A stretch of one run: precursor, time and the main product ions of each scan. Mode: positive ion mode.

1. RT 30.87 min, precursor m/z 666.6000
264.0755 (13), 384.3321 (16), 398.4727 (11), 428.0497 (13), 479.3623 (20), 480.1003 (10), 505.2143 (11), 509.1943 (22), 520.3770 (15), 521.3032 (11), 526.1270 (20), 552.2642 (11), 562.3240 (13), 592.4113 (14), 598.4098 (12), 602.3373 (24), 605.4781 (12), 608.2803 (14), 609.6056 (18), 621.3237 (14), 622.4223 (11), 623.4048 (23), 625.2319 (17), 631.2853 (13), 638.3425 (13), 648.1690 (100), 649.3063 (65), 666.5944 (46)

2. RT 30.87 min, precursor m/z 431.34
255.2175 (4), 261.1100 (4), 307.2222 (5), 328.1866 (5), 329.2765 (3), 355.2509 (5), 358.1287 (6), 360.2876 (5), 361.2317 (4), 362.6533 (5), 363.1567 (6), 369.2919 (6), 371.3431 (10), 372.3398 (4), 385.1782 (5), 386.1150 (6), 387.2028 (5), 388.2729 (8), 389.2576 (4), 390.0012 (6), 395.3338 (4), 399.1418 (5), 402.2551 (4), 403.2275 (8), 404.1475 (11), 413.2710 (100), 414.1464 (34), 415.3031 (4)

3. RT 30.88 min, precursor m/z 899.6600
281.1772 (28), 343.0048 (30), 346.8210 (31), 441.2025 (15), 445.3047 (31), 449.2791 (30), 471.1977 (14), 472.9151 (17), 504.3870 (45), 513.3470 (20), 523.3336 (15), 562.4128 (31), 563.5752 (18), 572.0903 (41), 573.0422 (16), 588.0500 (26), 592.9795 (30), 619.2910 (26), 635.5872 (17), 642.4478 (19), 737.9432 (39), 758.3999 (23), 828.0592 (38), 830.9311 (49), 836.1453 (30), 855.2183 (33), 863.7954 (16), 881.3294 (100)

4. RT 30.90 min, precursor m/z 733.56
325.0663 (9), 333.2137 (13), 344.8986 (9), 352.4178 (12), 353.0006 (13), 385.1615 (16), 397.1373 (16), 418.3271 (14), 476.0578 (10), 487.2988 (19), 495.4090 (9), 500.3616 (16), 569.2287 (12), 575.4776 (15), 582.9238 (11), 596.4992 (13), 605.3206 (10), 610.4803 (18), 611.0076 (11), 628.6482 (14), 639.4904 (14), 650.9845 (14), 671.3453 (13), 673.4584 (20), 689.3268 (14), 693.8889 (18), 697.6138 (11), 715.4771 (100)

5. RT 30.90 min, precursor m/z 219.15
110.0473 (2), 119.9654 (3), 126.1594 (2), 137.0621 (3), 147.1945 (3), 148.1016 (2), 150.1884 (2), 160.0034 (4), 161.1144 (4), 162.0716 (4), 162.9745 (3), 163.8662 (2), 174.1037 (7), 175.1051 (12), 176.2111 (4), 177.0066 (11), 177.9617 (14), 187.1419 (3), 188.1984 (2), 189.1047 (13), 190.0790 (8), 191.0998 (18), 201.0940 (23), 201.9922 (10), 203.1233 (100), 204.1197 (2), 210.1236 (4), 211.0463 (2)

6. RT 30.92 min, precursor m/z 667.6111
336.3732 (16), 337.1889 (15), 345.9427 (23), 365.1400 (30), 394.2553 (22), 490.5460 (20), 503.8340 (22), 508.0583 (19), 531.7116 (17), 564.2661 (17), 568.1889 (20), 585.2839 (24), 596.6373 (17), 599.2001 (14), 605.2897 (18), 607.0678 (19), 609.5795 (32), 611.2239 (16), 620.6678 (38), 621.2437 (25), 623.6212 (23), 624.5826 (35), 631.3068 (36), 636.4118 (19), 639.1384 (23), 640.5355 (20), 649.3662 (100), 650.3420 (96)

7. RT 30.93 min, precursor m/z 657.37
240.1578 (33), 257.2144 (25), 265.1202 (39), 350.9677 (23), 375.3848 (30), 419.3773 (41), 443.8942 (25), 458.4236 (34), 470.2268 (24), 495.2957 (39), 501.0628 (27), 521.0583 (34), 525.4729 (24), 555.4291 (32), 559.3461 (23), 581.2202 (27), 589.4094 (24), 595.1263 (59), 597.3293 (44), 600.5531 (27), 613.1824 (39), 613.7568 (24), 614.3853 (41), 625.5037 (52), 630.5729 (27), 638.4498 (25), 639.4076 (100), 640.2068 (58)

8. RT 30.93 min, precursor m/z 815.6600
302.0169 (21), 305.1239 (19), 332.9472 (11), 347.1101 (28), 362.2030 (11), 404.0013 (13), 420.1714 (18), 463.2280 (17), 479.2147 (13), 484.3164 (10), 526.3129 (12), 531.4861 (12), 558.3771 (20), 567.1818 (13), 588.4855 (11), 605.1606 (14), 611.4740 (14), 625.4106 (15), 645.3351 (11), 671.4117 (17), 725.2577 (43), 751.5288 (11), 757.5453 (100), 769.0842 (21), 769.9506 (18), 773.3976 (24), 797.0787 (22), 797.6550 (16)

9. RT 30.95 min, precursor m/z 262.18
146.1302 (5), 164.1499 (7), 174.2039 (5), 176.9253 (4), 188.1749 (9), 189.1383 (5), 190.0745 (9), 192.2452 (6), 193.0785 (6), 201.9713 (9), 203.1195 (13), 204.0625 (17), 206.1360 (13), 216.1607 (23), 216.9479 (15), 218.1352 (18), 219.0883 (6), 220.0246 (23), 221.0159 (6), 228.9308 (5), 231.0788 (8), 232.0872 (9), 234.1323 (17), 235.2260 (7), 244.0581 (100), 245.0998 (33), 247.1013 (16), 252.9810 (7)

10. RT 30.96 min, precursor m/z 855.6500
314.3441 (33), 355.1620 (28), 355.8404 (34), 366.1543 (36), 392.0226 (38), 401.0589 (26), 419.2145 (43), 423.4536 (48), 445.2392 (28), 448.0591 (29), 496.9161 (35), 498.2200 (29), 513.2052 (43), 533.2567 (38), 553.3833 (34), 577.3688 (26), 667.5892 (28), 669.6583 (35), 684.1685 (100), 695.2777 (36), 757.3138 (51), 763.2375 (32), 770.4621 (60), 779.3348 (32), 783.4288 (63), 786.6686 (94), 832.4536 (72), 837.4925 (92)

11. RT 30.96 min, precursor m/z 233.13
95.0404 (7), 98.9503 (5), 109.1153 (8), 125.0860 (5), 150.1391 (7), 151.0265 (10), 160.1494 (8), 162.0606 (14), 163.0698 (8), 165.1261 (6), 174.1023 (36), 175.0597 (23), 176.1970 (12), 177.0306 (11), 187.1055 (6), 188.1973 (24), 189.1528 (21), 190.0923 (26), 191.0580 (69), 192.1227 (20), 201.1994 (11), 204.0741 (26), 205.1220 (82), 209.7693 (9), 212.7786 (7), 215.0645 (100), 216.1137 (74), 218.1555 (33)

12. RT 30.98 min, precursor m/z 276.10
146.0534 (6), 164.1776 (6), 177.0627 (7), 178.0730 (7), 188.1624 (11), 190.1666 (8), 202.1823 (7), 203.1264 (12), 204.0838 (10), 205.1127 (6), 206.1472 (10), 216.1871 (22), 217.0818 (24), 218.1092 (11), 219.2289 (9), 230.2090 (27), 231.1548 (11), 232.2223 (15), 232.9742 (13), 234.0838 (12), 240.2057 (7), 245.1423 (14), 247.1802 (10), 248.1142 (16), 257.1963 (21), 258.1006 (100), 259.0568 (17), 260.9953 (8)

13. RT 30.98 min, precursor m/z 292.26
146.9087 (2), 177.1091 (5), 179.1337 (3), 204.1088 (4), 205.9057 (3), 207.8947 (4), 218.1304 (3), 219.1382 (100), 222.2070 (3), 230.0338 (2), 233.0840 (2), 234.1631 (4), 236.1984 (2), 246.1981 (5), 246.9458 (4), 248.1680 (4), 250.1913 (8), 251.1144 (5), 252.1807 (3), 256.1733 (3), 260.1455 (3), 263.3152 (3), 264.2193 (12), 265.1295 (6), 274.1614 (31), 275.2236 (23), 276.1724 (2), 292.2585 (60)

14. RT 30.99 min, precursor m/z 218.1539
109.0462 (5), 121.1367 (6), 121.9376 (9), 134.9581 (8), 136.1089 (21), 145.9533 (5), 147.8872 (11), 150.1542 (6), 158.1456 (6), 159.0483 (18), 160.1218 (10), 160.9414 (11), 162.0608 (13), 167.9813 (20), 172.0843 (9), 173.9762 (16), 175.0772 (24), 176.0582 (21), 177.0659 (20), 187.9995 (9), 189.0751 (10), 190.0228 (46), 191.0289 (9), 194.9749 (8), 200.0520 (100), 201.0928 (23), 203.1086 (29), 204.1019 (5)

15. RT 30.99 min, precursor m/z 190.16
83.0215 (6), 107.9324 (20), 119.9392 (93), 120.9654 (19), 121.9906 (13), 130.9388 (12), 134.0731 (38), 134.9256 (11), 145.1929 (14), 146.1214 (7), 147.1251 (53), 147.9632 (55), 148.9991 (100), 161.1074 (42), 163.1479 (18), 172.1354 (84), 172.8609 (91), 175.0590 (76), 183.0434 (12)

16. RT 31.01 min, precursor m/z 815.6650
276.2306 (31), 307.1386 (25), 355.3148 (23), 356.1576 (16), 405.8781 (24), 422.2194 (22), 431.1154 (16), 436.1136 (16), 456.3138 (33), 479.1633 (19), 484.0359 (16), 514.0693 (29), 519.0963 (24), 541.2529 (15), 593.3983 (26), 610.4540 (30), 692.7639 (26), 726.2829 (31), 729.2270 (20), 736.5992 (16), 757.4012 (16), 758.3882 (100), 774.3245 (22), 775.7865 (16), 776.8127 (18), 789.0916 (23), 798.3998 (93), 798.9024 (21)

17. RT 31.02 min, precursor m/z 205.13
122.0527 (4), 125.1300 (8), 134.0992 (18), 135.0218 (11), 136.0936 (4), 140.1611 (5), 145.0513 (11), 148.1550 (14), 149.1151 (5), 150.0620 (13), 154.9066 (4), 160.0307 (20), 161.0417 (12), 162.0465 (35), 162.9530 (76), 164.0209 (100), 173.9203 (14), 175.0889 (31), 177.0108 (80), 184.1173 (9), 187.0191 (72), 188.0429 (59), 190.0691 (12)

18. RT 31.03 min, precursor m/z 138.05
96.9208 (85), 105.9538 (5), 110.0222 (100), 120.1277 (3), 120.9538 (23), 135.9870 (15)

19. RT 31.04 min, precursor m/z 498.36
253.1187 (5), 296.2677 (5), 316.2285 (7), 323.1086 (6), 362.2059 (5), 369.1809 (5), 370.1054 (6), 372.2680 (7), 374.2766 (7), 385.4166 (5), 386.4474 (5), 413.2149 (6), 424.2448 (10), 427.2989 (7), 430.2408 (5), 437.3831 (6), 438.3419 (81), 439.2245 (8), 452.0028 (10), 453.1091 (9), 453.9123 (16), 455.2546 (7), 462.3386 (21), 470.1852 (9), 471.2193 (16), 480.1969 (100), 481.2721 (32), 488.7840 (5)

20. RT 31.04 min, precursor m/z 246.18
122.1479 (6), 162.1413 (14), 164.2071 (13), 166.0610 (7), 172.0828 (13), 173.1674 (11), 175.1973 (7), 176.0860 (16), 177.0788 (7), 186.0762 (15), 186.9980 (18), 188.0872 (30), 190.1262 (17), 200.1959 (22), 201.0056 (8), 202.0354 (30), 203.0327 (8), 204.0889 (34), 205.1357 (9), 215.1325 (30), 217.1760 (15), 218.0441 (45), 219.1773 (8), 228.0769 (100), 229.1546 (31), 230.0201 (14), 231.1852 (40), 232.0838 (8)

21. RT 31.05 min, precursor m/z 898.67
319.2185 (39), 321.2740 (13), 378.1000 (46), 389.8796 (16), 431.6687 (25), 432.8100 (32), 452.2418 (26), 482.2907 (14), 499.5273 (23), 514.4993 (59), 521.3943 (34), 537.6343 (14), 545.2662 (58), 558.3829 (15), 599.8597 (14), 600.5611 (41), 601.4782 (100), 609.0587 (63), 615.2755 (16), 617.4573 (31), 633.3680 (20), 638.4481 (24), 641.6177 (43), 737.2927 (16), 760.7954 (24), 769.0068 (36), 837.6933 (15), 838.2310 (36)

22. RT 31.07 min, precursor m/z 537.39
324.0225 (8), 333.1265 (9), 361.3364 (22), 373.0456 (16), 375.1091 (10), 390.1126 (10), 391.1117 (13), 397.4138 (13), 412.2244 (12), 421.0706 (8), 427.3519 (9), 434.2299 (11), 436.2223 (8), 445.3484 (17), 449.1688 (9), 452.1117 (13), 459.3169 (9), 464.2154 (12), 475.3496 (9), 479.4679 (11), 491.2656 (23), 493.2973 (40), 494.3773 (13), 505.1132 (12), 507.3146 (14), 509.3711 (18), 519.2429 (100), 520.2327 (48)

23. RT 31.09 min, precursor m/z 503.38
192.9882 (27), 206.9219 (13), 224.8195 (9), 244.0651 (9), 329.1925 (11), 357.2726 (13), 362.9385 (8), 392.1413 (13), 410.1364 (11), 432.1825 (16), 435.0860 (10), 441.1945 (12), 441.9134 (8), 443.3886 (17), 444.1930 (9), 445.1114 (17), 457.2371 (9), 459.0440 (35), 460.2317 (29), 461.1898 (18), 462.2003 (12), 463.3616 (11), 474.3836 (12), 476.3229 (16), 485.2049 (100), 486.1787 (42), 487.2229 (95), 495.3160 (9)

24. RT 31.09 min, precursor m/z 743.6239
288.2136 (16), 299.2398 (11), 315.2402 (37), 317.3286 (12), 371.2108 (22), 398.3535 (21), 412.4546 (11), 426.1698 (15), 442.0332 (13), 457.0791 (13), 471.4347 (17), 486.1429 (13), 489.3689 (16), 511.2892 (27), 525.3840 (16), 572.0847 (22), 592.0343 (21), 605.9554 (11), 616.6614 (16), 673.5084 (12), 683.3218 (15), 685.0962 (17), 700.1661 (14), 706.9698 (46), 707.5393 (19), 715.5061 (19), 725.2837 (100), 725.9391 (23)

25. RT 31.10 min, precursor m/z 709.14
342.1985 (12), 354.2352 (13), 356.2611 (12), 375.2692 (15), 387.0670 (13), 418.3446 (15), 435.1346 (12), 538.4549 (15), 549.4011 (16), 584.1581 (13), 585.3820 (14), 605.3936 (11), 607.1019 (19), 615.1455 (14), 622.2780 (22), 629.4425 (12), 633.1361 (14), 640.9279 (13), 641.5106 (23), 648.2411 (13), 651.3680 (22), 662.6840 (16), 663.3271 (100), 664.4767 (36), 665.1754 (28), 690.4178 (23), 691.0742 (22), 691.6340 (29)

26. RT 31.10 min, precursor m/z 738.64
231.1159 (18), 274.0205 (19), 338.1519 (31), 354.3119 (20), 402.7765 (20), 414.3057 (30), 425.1486 (19), 476.1666 (18), 533.9056 (27), 535.3484 (34), 539.2906 (26), 563.3792 (31), 577.3951 (26), 592.3263 (28), 610.1532 (19), 624.3553 (26), 628.8143 (22), 656.4020 (17), 668.3104 (26), 669.8138 (34), 677.5714 (26), 679.4613 (43), 680.6749 (35), 694.4800 (27), 695.3536 (100), 720.1361 (32), 720.8778 (60), 721.5547 (17)

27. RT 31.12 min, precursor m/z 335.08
181.0707 (8), 228.9849 (7), 237.1072 (9), 246.2474 (11), 248.1019 (11), 250.0951 (9), 256.1944 (7), 260.1407 (9), 270.1964 (9), 274.1768 (10), 275.1928 (21), 276.1047 (23), 277.2460 (18), 287.1181 (8), 288.2186 (8), 289.2078 (14), 290.1863 (29), 291.1910 (22), 292.1370 (10), 293.1107 (20), 299.1695 (20), 303.1890 (9), 305.1430 (7), 306.0796 (30), 307.1612 (26), 316.1963 (55), 317.2199 (100), 318.1543 (14)

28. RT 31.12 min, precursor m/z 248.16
149.0168 (4), 162.1260 (8), 164.1740 (7), 165.1031 (5), 174.0641 (7), 175.0946 (5), 176.1484 (8), 176.9184 (4), 178.0233 (9), 187.0000 (6), 188.0539 (8), 189.0757 (12), 190.1142 (16), 192.0206 (12), 202.2251 (13), 203.1084 (13), 204.1510 (18), 205.1374 (15), 206.0953 (23), 207.1625 (15), 217.1427 (6), 219.1925 (8), 220.2133 (28), 229.1339 (4), 230.0892 (100), 231.1743 (27), 233.1939 (11), 234.2578 (13)

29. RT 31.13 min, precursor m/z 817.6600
328.2059 (12), 340.8923 (16), 347.2062 (28), 392.9910 (26), 459.2321 (17), 463.2491 (38), 475.2374 (17), 477.2202 (28), 483.3974 (29), 502.6583 (34), 505.1327 (16), 506.8294 (13), 516.5210 (18), 614.3394 (15), 641.6220 (31), 655.5779 (23), 681.1776 (17), 705.3683 (28), 709.5663 (25), 720.2879 (13), 727.6395 (15), 735.1846 (17), 755.0562 (24), 759.6102 (100), 771.3599 (42), 773.2400 (45), 787.5571 (19), 799.0143 (28)

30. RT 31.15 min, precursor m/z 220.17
123.9125 (5), 134.1490 (5), 135.9013 (11), 137.0213 (6), 147.0535 (5), 147.9237 (5), 148.9124 (5), 149.9250 (12), 159.9682 (23), 161.0973 (17), 162.0504 (21), 163.1603 (5), 164.0611 (24), 174.0784 (22), 174.9929 (12), 176.1044 (18), 176.9325 (21), 178.0665 (25), 179.0445 (20), 188.2346 (6), 190.0931 (9), 191.1588 (5), 192.1487 (19), 202.0980 (100), 203.1178 (78), 204.0248 (60), 205.2637 (9), 210.8274 (5)

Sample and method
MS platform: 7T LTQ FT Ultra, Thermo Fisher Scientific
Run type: pooled QC
Method: reverse phase LC, positive ESI, FT-ICR
Study: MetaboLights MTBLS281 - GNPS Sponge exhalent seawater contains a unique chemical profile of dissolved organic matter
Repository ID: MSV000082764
